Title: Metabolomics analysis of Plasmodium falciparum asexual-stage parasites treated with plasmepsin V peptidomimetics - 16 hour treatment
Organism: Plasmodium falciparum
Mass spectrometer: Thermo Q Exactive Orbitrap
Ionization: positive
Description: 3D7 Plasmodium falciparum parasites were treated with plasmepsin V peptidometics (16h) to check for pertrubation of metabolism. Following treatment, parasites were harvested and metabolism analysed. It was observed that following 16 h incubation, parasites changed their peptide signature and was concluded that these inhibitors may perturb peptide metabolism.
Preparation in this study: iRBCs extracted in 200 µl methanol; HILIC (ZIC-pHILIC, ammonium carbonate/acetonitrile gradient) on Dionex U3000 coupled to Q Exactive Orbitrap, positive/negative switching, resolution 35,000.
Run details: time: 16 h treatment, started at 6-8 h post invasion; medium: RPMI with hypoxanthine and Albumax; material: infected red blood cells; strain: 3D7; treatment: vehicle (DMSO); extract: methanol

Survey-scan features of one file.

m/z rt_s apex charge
140.068 728 5.9e5 1
172.133 731 4.5e6 1
278.116 736 7.0e5 1
116.084 737 4.0e5 -
327.158 739 6.3e5 1
138.052 739 4.3e5 -
116.070 740 5.1e7 1
194.117 740 7.4e5 -
274.092 741 4.5e5 1
229.154 745 1.2e6 1
344.090 750 1.1e6 1
262.128 751 3.3e6 1
255.100 757 3.0e6 1
160.133 759 3.8e6 1
322.106 759 4.3e5 -
162.112 762 3.7e7 1
146.117 762 8.0e6 1
182.081 768 1.2e7 1
204.063 768 2.1e6 1
165.054 768 1.2e6 1
136.075 768 6.2e5 1
144.102 768 6.0e5 -
226.045 768 5.9e5 1
220.037 769 9.8e5 1
163.060 769 4.2e5 -
314.084 786 4.5e5 1
406.131 787 9.7e5 1
422.105 787 9.5e5 -
274.092 787 5.7e5 1
327.129 787 4.2e5 1
384.149 789 7.0e5 -
166.054 789 5.6e5 1
203.052 791 5.1e5 -
180.086 797 4.0e5 1
219.026 801 1.2e6 1
230.113 801 7.6e5 1
198.097 801 4.5e5 -
250.050 806 1.6e6 -
293.063 806 9.8e5 1
348.069 808 3.5e6 1
320.090 810 4.2e5 1
686.096 812 5.9e5 -
664.115 815 8.8e6 1
212.095 817 2.5e7 -
332.561 817 1.5e7 2
214.091 817 1.1e6 1
702.069 817 9.4e5 1
149.023 817 7.9e5 1
123.055 817 7.0e5 -
214.118 817 4.7e5 -
542.068 818 2.0e6 1
524.057 818 4.0e5 1
221.042 821 1.4e7 1
228.144 822 4.9e5 -
205.068 824 4.6e6 1
183.086 826 1.5e7 1
200.113 826 4.8e6 1
165.076 826 3.8e6 1
147.065 826 1.6e6 1
191.102 826 1.3e6 1
387.146 826 1.1e6 -
129.054 826 8.1e5 1
258.109 831 1.0e7 1
344.065 833 9.5e5 1
473.119 834 9.2e5 1
223.081 838 4.0e5 -
251.123 844 5.7e5 -
132.066 845 3.5e7 1
279.047 845 5.8e5 -
203.052 846 9.7e5 1
86.060 846 6.4e5 -
198.097 847 2.9e7 1
180.086 847 4.6e6 -
145.049 847 7.8e5 -
276.727 849 7.2e5 -
399.089 849 4.6e5 -
341.763 849 4.0e5 -
383.115 850 6.5e5 -
226.128 850 5.1e5 -
163.060 850 5.0e5 -
308.090 851 3.0e7 1
346.046 851 2.2e6 1
132.036 851 8.2e5 -
421.958 851 6.4e5 -
132.090 852 1.1e6 -
331.253 852 4.8e5 -
263.146 853 1.9e6 1
132.076 854 2.9e8 1
90.055 854 3.6e6 1
133.074 854 3.0e6 -
384.002 854 7.7e5 1
112.896 855 4.7e5 -
343.164 855 4.3e5 -
132.116 856 8.6e5 -
132.039 856 6.5e5 -
170.032 856 4.7e5 -
132.085 857 2.2e6 -
453.844 857 4.3e5 -
120.065 857 3.5e6 -
132.113 858 4.1e5 -
